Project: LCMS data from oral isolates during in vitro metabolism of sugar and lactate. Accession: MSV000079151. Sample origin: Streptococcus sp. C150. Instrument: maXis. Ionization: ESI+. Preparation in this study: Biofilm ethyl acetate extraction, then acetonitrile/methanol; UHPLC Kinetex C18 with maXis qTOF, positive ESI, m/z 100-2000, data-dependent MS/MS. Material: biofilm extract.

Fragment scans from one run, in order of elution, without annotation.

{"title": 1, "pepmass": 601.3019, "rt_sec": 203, "MZ": [129.105,141.065,155.044,159.078,171.080,187.067,211.148,227.156,246.161,285.116,286.136,295.079,295.195,393.131,414.234,416.231,432.160,439.460,440.236,451.524,496.763,499.739,508.259,508.763,509.264,509.748,529.838,533.900,536.091,549.231,552.729,574.294,576.576,585.274,599.248,599.291], "h": [27,43,23,28,24,41,24,25,25,36,24,22,25,24,68,34,28,23,27,26,27,23,100,77,43,22,25,29,24,24,23,29,25,26,24,24]}

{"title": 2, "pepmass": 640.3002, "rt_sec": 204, "MZ": [171.076,183.156,211.137,245.126,247.105,256.133,268.130,286.129,311.056,311.172,318.132,353.218,411.720,415.137,415.180,416.189,428.157,430.133,440.738,441.105,460.209,472.209,480.275,496.760,497.271,503.097,525.229,526.220,532.710,555.283,585.253,586.256,602.018,612.305,613.311,638.346], "h": [24,24,19,17,16,21,19,16,18,18,31,39,17,17,47,20,21,18,16,17,18,21,49,34,19,17,28,20,22,31,100,39,23,25,16,50]}

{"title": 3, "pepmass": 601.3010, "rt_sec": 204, "MZ": [125.047,129.102,143.077,159.080,171.074,186.125,187.072,229.128,244.164,248.964,269.159,282.111,285.119,287.103,301.186,320.160,339.121,339.685,353.184,381.170,382.993,414.235,415.230,440.140,453.170,468.206,488.756,500.236,508.263,508.760,509.267,552.284,561.292,584.266,592.274,601.294], "h": [16,16,17,24,19,17,42,17,38,16,16,17,43,15,31,16,17,18,18,15,15,47,41,16,17,17,16,20,100,32,26,16,25,28,18,83]}

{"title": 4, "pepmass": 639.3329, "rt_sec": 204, "MZ": [155.080,171.076,173.086,183.149,209.968,211.149,244.170,246.139,289.221,294.133,318.133,331.203,339.165,354.219,398.210,415.175,416.168,432.202,438.188,481.282,496.650,496.767,497.771,538.255,547.259,555.287,556.279,563.301,582.015,582.757,585.246,586.255,602.012,612.309,613.312,639.329], "h": [11,17,11,17,12,17,13,11,11,17,12,11,14,13,15,14,14,11,11,22,11,26,11,12,15,19,16,11,13,11,81,25,14,30,16,100]}

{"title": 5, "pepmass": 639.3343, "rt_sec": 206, "MZ": [143.082,171.077,183.146,187.071,205.079,211.148,240.174,268.128,273.181,286.136,311.169,318.126,353.222,354.217,361.160,368.206,390.165,410.205,411.728,415.182,416.184,496.764,497.260,497.760,498.287,555.280,582.254,585.249,586.254,586.597,602.014,612.309,614.324,632.901,636.623,639.327], "h": [10,19,23,10,10,9,10,16,8,14,11,12,14,14,7,7,7,10,16,10,7,36,25,11,8,10,7,33,8,7,8,24,9,7,7,100]}

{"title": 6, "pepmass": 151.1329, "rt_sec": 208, "MZ": [110.005,110.974,120.082,125.056,129.019,131.066,132.004,133.003,133.081,134.096,135.031,135.104,136.111,148.108,151.129], "h": [8,3,13,7,5,7,12,6,7,41,7,100,20,7,20]}

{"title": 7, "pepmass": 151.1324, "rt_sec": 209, "MZ": [91.039,103.056,106.067,112.956,116.054,116.931,117.064,119.071,120.088,121.086,128.028,132.006,133.022,134.097,134.943,135.104,135.130,136.107,137.162,138.094,140.103,146.991,148.115,148.986,151.129], "h": [5,7,6,6,7,6,7,5,11,7,8,16,8,30,5,100,4,25,3,6,3,5,13,7,25]}

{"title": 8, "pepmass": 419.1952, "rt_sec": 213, "MZ": [136.083,139.082,149.016,150.022,171.119,187.082,192.033,197.116,209.058,214.109,225.067,226.122,234.131,235.049,268.135,278.084,283.098,294.945,303.070,316.970,322.132,323.115,327.149,329.135,342.158,346.012,357.117,362.837,368.114,372.204,388.179,392.039,401.086,414.930,417.677,419.191], "h": [11,13,22,14,11,11,12,12,11,11,11,11,12,11,10,12,13,12,12,13,21,14,15,11,12,11,11,12,13,11,10,11,13,14,10,100]}

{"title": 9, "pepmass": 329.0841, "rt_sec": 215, "MZ": [136.005,147.076,157.162,159.008,169.133,177.020,185.164,186.166,187.009,191.025,197.128,199.051,202.883,205.043,207.005,210.037,213.160,215.167,224.002,227.102,228.106,244.129,245.131,246.043,246.083,274.072,283.073,285.087,301.085,302.093,303.088,310.104,310.211,319.097,320.099,329.080], "h": [10,11,6,10,17,9,68,10,7,7,19,7,6,6,6,8,14,7,6,14,15,100,11,10,8,16,27,6,70,12,10,8,14,66,12,67]}

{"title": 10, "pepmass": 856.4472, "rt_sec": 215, "MZ": [155.078,172.112,192.108,228.087,244.099,267.114,268.116,268.168,284.121,311.168,319.957,325.104,349.099,350.044,367.061,369.210,370.216,389.058,397.204,398.213,415.681,488.026,493.122,496.275,497.271,519.033,520.271,529.184,531.645,582.267,587.224,609.647,625.343,643.333,709.397,726.830], "h": [26,13,13,13,14,21,15,13,100,18,16,13,15,13,14,44,19,15,46,33,14,17,13,15,15,13,14,14,14,13,14,18,13,53,14,14]}

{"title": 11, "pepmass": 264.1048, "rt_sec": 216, "MZ": [108.059,120.046,120.080,124.008,125.025,125.078,139.052,142.041,146.052,151.048,154.022,154.072,160.048,160.108,161.018,166.085,166.989,167.046,186.060,188.973,199.064,202.025,202.087,203.053,205.097,213.161,217.132,218.132,219.899,220.095,225.085,226.056,228.081,239.088,262.104,264.103], "h": [10,9,21,9,12,9,12,12,9,11,9,10,10,11,12,11,11,10,11,9,11,10,14,9,11,11,16,9,10,23,10,9,13,9,10,100]}

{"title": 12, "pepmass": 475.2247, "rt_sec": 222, "MZ": [98.025,148.071,158.089,159.064,171.077,176.072,197.074,199.070,199.099,203.084,203.129,229.153,240.181,247.072,263.141,284.110,306.148,307.877,328.006,341.114,342.862,360.034,363.107,364.667,391.109,399.677,412.050,415.129,417.054,431.139,433.055,437.198,443.403,454.260,459.223,470.003], "h": [14,12,13,14,13,11,13,12,10,15,11,100,11,24,15,11,15,14,11,11,10,11,13,14,10,16,11,11,13,11,12,13,16,17,12,12]}

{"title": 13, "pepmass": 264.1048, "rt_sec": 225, "MZ": [97.074,103.054,113.022,120.048,120.081,124.008,126.025,130.032,130.064,134.996,136.005,138.058,141.011,141.047,146.054,151.046,153.065,154.015,154.072,158.039,160.016,160.052,169.007,169.056,177.022,187.016,193.060,195.033,199.062,199.123,201.133,206.061,217.057,245.127,246.130,264.102], "h": [2,3,2,3,2,4,2,2,3,2,3,4,2,3,4,7,3,2,4,2,2,8,2,4,3,3,2,2,6,2,2,2,2,9,5,100]}

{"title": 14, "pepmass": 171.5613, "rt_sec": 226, "MZ": [104.058,120.044,125.069,126.017,126.044,128.036,129.050,129.977,130.066,132.004,132.080,133.000,134.984,135.082,138.057,140.035,142.041,142.113,145.024,146.056,146.095,150.009,151.046,153.043,156.079,159.044,159.962,160.051,161.052,162.047,164.058,168.045,169.057,170.056], "h": [5,22,7,5,7,5,7,5,17,10,7,6,6,7,13,7,27,8,5,10,6,8,18,5,6,6,7,100,10,6,7,6,51,6]}

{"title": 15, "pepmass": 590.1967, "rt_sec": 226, "MZ": [152.969,173.122,175.123,219.049,220.038,245.133,264.103,267.108,283.074,284.078,285.128,299.050,300.052,301.085,316.068,317.059,318.062,319.064,319.097,343.057,345.053,346.066,346.672,348.064,349.054,350.152,362.148,364.076,365.085,386.663,405.859,471.268,472.228,543.168,544.169,545.176], "h": [16,13,17,14,18,27,27,16,34,18,14,40,29,38,16,94,20,23,32,19,100,38,17,16,26,34,15,58,18,27,14,14,17,28,21,15]}

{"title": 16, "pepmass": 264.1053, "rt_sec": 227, "MZ": [97.040,103.052,109.075,120.049,120.081,122.985,124.043,129.052,131.048,136.007,138.055,142.041,151.045,153.066,154.073,159.043,160.050,163.015,165.058,169.054,172.030,172.111,177.022,181.075,199.065,199.119,201.138,211.038,213.056,227.077,227.113,228.074,242.022,245.125,249.079,256.061], "h": [19,18,21,26,46,21,21,44,20,56,22,22,24,41,35,25,100,18,16,46,23,39,22,18,67,31,23,17,17,23,26,19,20,70,28,16]}

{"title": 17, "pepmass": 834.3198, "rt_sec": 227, "MZ": [233.130,268.112,283.074,299.045,301.049,301.083,302.048,302.088,317.055,318.059,319.057,319.099,344.050,345.050,346.069,347.072,349.049,364.081,365.084,366.083,451.100,493.275,542.140,543.167,544.172,545.168,546.171,547.160,587.217,588.166,589.168,590.187,591.194,592.202,606.179,618.849], "h": [6,7,19,15,14,19,7,11,48,18,12,31,13,47,77,15,7,94,11,7,6,7,8,23,18,14,6,7,6,13,14,100,27,9,16,6]}

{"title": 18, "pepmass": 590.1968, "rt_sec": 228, "MZ": [131.048,155.090,215.105,223.124,230.120,233.121,245.060,282.073,283.075,299.045,301.085,311.143,317.057,319.095,321.099,343.215,345.049,346.071,347.081,347.111,349.147,359.082,364.079,365.082,366.073,381.167,412.181,420.665,442.212,467.709,507.902,518.284,542.343,543.162,583.270,590.195], "h": [14,13,13,15,19,14,13,14,58,23,79,13,48,23,15,28,39,45,31,13,19,16,100,15,29,17,14,14,14,15,18,15,18,20,13,23]}

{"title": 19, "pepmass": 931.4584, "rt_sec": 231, "MZ": [171.077,171.111,189.087,206.101,233.131,240.159,268.161,272.168,325.183,334.155,343.950,368.187,385.177,387.144,426.745,430.928,432.181,456.242,457.244,466.240,482.166,488.215,521.298,543.972,597.317,646.031,653.188,698.357,743.366,744.383,753.036,768.499,782.304,848.136,883.280,931.448], "h": [15,15,29,13,13,15,13,18,16,14,16,15,15,13,14,17,17,20,14,13,14,16,21,14,15,15,14,13,16,19,15,18,14,13,17,100]}

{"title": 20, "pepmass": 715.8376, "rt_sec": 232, "MZ": [103.052,145.017,171.078,215.135,216.097,256.079,256.161,260.122,261.130,296.150,344.159,351.166,372.148,384.225,385.150,406.915,407.187,414.189,422.141,477.232,495.218,505.994,532.260,533.505,553.890,562.244,577.265,579.268,632.255,653.529,654.318,655.297,656.311,671.315,686.547,713.286], "h": [14,13,13,16,14,13,14,100,23,13,14,13,22,13,13,14,17,16,14,15,13,13,14,14,14,16,31,13,13,13,14,19,23,16,14,14]}

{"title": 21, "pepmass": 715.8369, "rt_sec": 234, "MZ": [143.082,171.076,188.096,227.108,242.112,242.144,244.103,260.125,261.128,290.160,301.117,301.168,344.182,352.189,372.149,376.165,436.802,453.170,458.251,496.265,500.214,509.227,530.498,540.325,565.235,566.570,568.068,577.261,578.251,648.122,655.301,670.163,705.303,705.349,707.220,714.289], "h": [12,22,10,9,11,11,12,100,13,10,9,10,9,9,23,9,9,10,9,9,9,9,11,11,10,13,9,23,12,10,18,9,13,9,10,14]}

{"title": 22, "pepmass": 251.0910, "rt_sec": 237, "MZ": [111.054,118.061,119.086,132.930,133.077,135.084,141.063,144.040,146.998,150.059,150.979,153.137,163.121,167.914,170.069,171.062,172.073,176.048,177.027,180.074,186.943,195.095,198.998,212.151,215.138,219.896,226.925,235.003,235.076,235.147,238.073,238.110,240.052,243.139,248.299,249.105], "h": [66,60,50,41,42,41,44,47,44,43,61,62,41,41,52,44,55,42,64,59,65,44,46,42,60,53,44,46,44,56,50,46,47,52,43,100]}

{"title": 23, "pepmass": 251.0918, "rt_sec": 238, "MZ": [107.095,119.030,120.083,121.099,122.091,123.083,140.143,141.963,149.088,151.075,152.062,153.105,175.012,177.915,182.056,183.938,184.957,186.089,188.924,189.006,191.064,205.051,206.084,207.209,210.101,219.970,222.908,223.006,223.089,227.933,229.071,233.121,235.092,249.109,249.165,251.089], "h": [8,6,6,9,7,7,7,6,6,5,6,6,5,5,7,7,6,6,5,5,5,6,6,6,6,7,5,7,7,6,6,5,5,23,6,100]}

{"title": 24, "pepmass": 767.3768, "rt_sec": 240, "MZ": [155.080,159.077,173.093,183.153,244.128,280.009,314.128,340.019,362.117,391.198,396.186,398.154,413.493,425.111,457.229,480.271,501.019,522.100,541.005,546.030,595.606,602.015,605.570,610.124,626.264,636.450,645.282,658.322,659.324,696.060,697.342,727.329,739.142,741.991,758.403,758.875], "h": [27,15,17,19,100,16,20,20,16,29,17,17,17,20,17,18,17,22,18,19,18,16,19,18,18,18,18,28,20,18,18,17,16,17,17,18]}

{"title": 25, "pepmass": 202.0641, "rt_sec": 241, "MZ": [91.051,102.048,118.066,120.087,124.001,124.087,130.065,131.068,132.101,137.965,139.026,140.966,141.934,142.072,147.058,151.126,156.027,157.050,158.052,158.082,162.048,162.952,166.059,169.076,171.063,175.041,178.985,180.057,184.911,189.065,190.069,191.065,193.028,193.055,196.014,199.996], "h": [10,12,26,10,13,11,100,36,12,10,11,11,10,11,13,11,11,10,20,42,11,10,11,10,13,14,11,46,12,23,10,12,11,12,13,14]}

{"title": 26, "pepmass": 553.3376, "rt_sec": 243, "MZ": [157.135,172.057,184.121,193.102,197.130,200.103,200.140,201.027,203.016,229.155,230.155,231.905,245.135,247.096,258.150,267.116,291.093,306.124,308.915,309.164,312.303,326.207,327.206,347.128,386.135,399.223,419.076,430.710,431.102,442.515,452.146,460.038,460.525,521.180,550.266,553.333], "h": [10,8,10,8,9,8,19,8,8,45,30,8,9,9,8,8,9,16,8,10,10,100,12,13,8,10,8,10,9,9,9,10,10,9,8,18]}

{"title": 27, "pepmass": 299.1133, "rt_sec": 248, "MZ": [107.049,122.041,129.042,129.959,139.886,140.067,140.117,146.063,156.094,164.149,184.940,189.058,203.152,213.071,216.943,239.109,239.246,240.042,241.157,243.142,248.045,248.167,253.167,254.229,257.245,258.074,258.249,259.093,271.004,271.093,275.270,282.117,287.063,296.105,297.154,299.109], "h": [9,8,9,8,11,8,9,11,8,9,8,9,9,20,11,10,10,9,9,8,8,8,8,10,30,10,17,9,11,10,10,8,9,10,10,100]}

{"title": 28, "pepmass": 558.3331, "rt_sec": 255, "MZ": [152.057,166.106,169.136,171.149,188.036,192.947,199.141,206.968,263.142,264.132,265.152,281.085,283.134,285.097,296.199,337.071,344.101,360.139,360.190,373.153,390.043,450.104,461.127,463.703,487.099,489.130,495.037,503.289,503.798,505.265,513.232,516.764,538.075,547.552,555.586,558.328], "h": [8,7,8,8,7,7,8,9,19,11,8,7,8,6,8,7,7,7,100,7,8,8,8,7,10,7,8,7,8,7,7,7,7,7,8,8]}

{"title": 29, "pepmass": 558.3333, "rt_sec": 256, "MZ": [121.086,126.053,147.085,148.995,165.068,166.083,171.153,211.155,235.137,238.119,243.126,253.085,263.141,264.146,264.184,265.982,328.655,336.005,360.190,361.193,362.194,366.996,386.858,393.806,400.130,409.951,438.709,445.217,453.107,459.261,486.256,487.420,491.700,508.253,509.470,555.310], "h": [10,8,9,8,8,7,15,7,7,6,7,9,67,13,7,8,13,10,100,23,12,7,8,7,8,7,9,7,7,10,7,9,7,7,8,7]}

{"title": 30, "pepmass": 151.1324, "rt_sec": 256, "MZ": [92.056,95.072,105.064,106.064,110.007,110.979,111.972,114.951,118.063,118.965,120.080,121.084,122.096,125.018,130.018,132.004,132.073,134.095,135.104,136.102,136.929,151.131], "h": [2,4,6,6,6,6,3,5,5,4,20,5,6,4,4,5,5,27,100,13,3,32]}

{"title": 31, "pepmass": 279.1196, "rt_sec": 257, "MZ": [91.052,107.076,108.077,130.998,131.048,135.107,136.057,157.018,159.062,175.087,176.085,182.048,186.095,194.937,195.043,203.115,203.907,203.939,219.103,225.984,229.061,231.111,231.974,232.118,233.070,236.081,236.874,237.153,239.007,244.092,252.054,253.107,257.997,259.168,260.076,279.120], "h": [14,11,11,10,13,13,9,10,9,15,10,11,9,13,10,15,9,12,11,10,13,100,11,27,9,11,12,14,9,12,11,10,13,10,11,19]}

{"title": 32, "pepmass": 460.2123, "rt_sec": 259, "MZ": [120.085,136.073,158.062,166.938,197.096,207.117,216.097,217.128,225.088,225.142,228.836,243.061,245.129,255.120,263.017,273.122,274.135,292.980,294.098,295.171,304.121,314.150,333.139,339.184,340.189,348.211,363.129,375.239,376.922,399.196,404.757,416.216,417.122,418.966,429.492,435.489], "h": [30,35,32,32,41,32,39,35,32,32,30,33,37,33,38,92,37,31,32,35,34,33,37,33,36,39,40,31,34,35,38,100,33,30,42,39]}

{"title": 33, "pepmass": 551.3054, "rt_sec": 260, "MZ": [183.110,228.130,229.117,229.153,235.088,247.127,270.205,271.151,301.157,305.104,309.948,312.261,326.208,327.210,338.227,363.683,414.975,417.204,425.656,437.732,438.228,438.263,438.738,467.474,467.719,469.248,478.302,487.134,499.270,500.267,509.568,515.981,520.176,523.344,534.277,535.281], "h": [11,14,14,17,17,14,12,13,19,13,11,12,100,14,12,12,11,17,16,28,23,13,19,16,14,12,16,11,14,16,12,11,16,12,12,12]}

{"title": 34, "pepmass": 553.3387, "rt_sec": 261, "MZ": [126.057,129.964,143.110,166.088,195.079,200.137,201.120,213.135,218.070,229.153,234.083,266.989,303.937,310.127,321.104,325.190,326.205,327.208,349.147,375.447,386.663,393.964,398.186,410.499,411.165,431.892,437.729,438.241,441.532,444.728,465.952,494.285,531.305,533.041,549.911,551.797], "h": [12,13,13,16,14,20,17,13,16,32,15,12,14,13,14,13,100,31,16,13,13,13,14,20,15,16,24,33,15,14,13,13,13,16,16,16]}

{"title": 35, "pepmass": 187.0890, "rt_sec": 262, "MZ": [108.040,115.962,116.055,116.974,125.098,126.999,128.965,128.990,129.896,131.970,132.994,133.038,134.971,137.022,138.033,140.145,141.975,143.049,143.957,145.926,147.001,148.967,149.119,152.055,156.101,160.080,161.071,163.963,164.017,168.874,171.102,172.068,175.054,181.954,184.121,187.086], "h": [14,20,9,11,10,9,8,17,9,10,8,12,13,10,9,8,8,13,7,20,9,10,9,8,10,9,9,11,10,8,25,11,11,8,12,100]}

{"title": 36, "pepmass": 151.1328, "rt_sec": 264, "MZ": [91.060,100.025,106.065,107.031,107.070,116.933,117.058,117.073,118.072,119.017,119.069,120.079,129.017,132.002,133.010,134.095,134.945,135.104,136.105,136.976,137.107,139.002,144.148,148.111,148.976,149.118,151.133], "h": [8,5,5,5,5,5,4,4,5,5,5,5,5,5,4,24,4,100,22,3,4,3,2,4,5,5,22]}

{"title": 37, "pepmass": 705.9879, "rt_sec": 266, "MZ": [204.118,228.114,250.168,272.057,319.128,329.984,362.080,439.239,439.669,448.121,450.526,451.025,481.681,483.780,483.972,489.218,539.058,560.278,565.722,574.838,580.544,602.023,604.102,605.864,611.442,616.121,628.857,644.008,644.091,645.010,645.550,646.010,662.252,665.103,693.788,705.987], "h": [12,11,10,9,10,11,10,9,9,11,12,11,12,10,12,10,10,12,9,11,9,8,9,12,12,10,9,100,8,12,8,10,10,10,9,21]}

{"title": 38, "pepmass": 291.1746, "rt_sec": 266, "MZ": [89.113,103.054,104.052,105.068,111.077,125.020,129.094,132.079,133.070,139.038,152.058,160.924,164.068,169.099,172.972,178.086,179.092,181.079,186.092,187.995,202.132,202.982,211.062,225.109,228.138,241.036,247.108,262.050,262.292,263.133,271.070,272.122,275.082,276.983,278.980,283.084], "h": [12,11,12,23,11,12,11,28,10,12,11,10,11,11,11,100,10,11,11,13,10,12,11,10,10,12,12,11,12,10,10,13,10,11,15,12]}

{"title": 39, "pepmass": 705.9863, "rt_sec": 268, "MZ": [107.964,169.102,201.036,237.052,246.121,356.001,358.141,370.888,377.459,388.175,415.145,418.078,419.500,436.495,475.117,488.136,494.094,529.513,544.093,546.342,554.349,558.249,564.062,577.303,592.279,595.344,615.148,622.030,641.890,644.008,645.019,645.995,653.580,686.967,687.246,705.979], "h": [8,9,8,9,9,11,10,9,14,11,8,8,12,11,13,9,8,8,8,10,10,9,11,9,13,9,10,10,9,100,23,9,12,9,9,38]}

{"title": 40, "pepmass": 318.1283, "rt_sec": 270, "MZ": [130.064,132.098,144.091,158.064,159.077,164.997,171.087,180.021,181.077,182.085,183.072,185.013,193.049,203.141,205.063,206.021,210.978,225.073,229.034,236.063,249.935,255.055,256.095,257.147,258.179,273.121,276.010,276.099,277.092,279.237,285.964,287.127,298.152,299.123,303.105,316.161], "h": [73,50,59,57,67,51,58,78,100,56,65,51,57,54,56,51,69,50,67,55,60,56,55,57,82,66,71,50,78,66,51,75,96,53,72,56]}
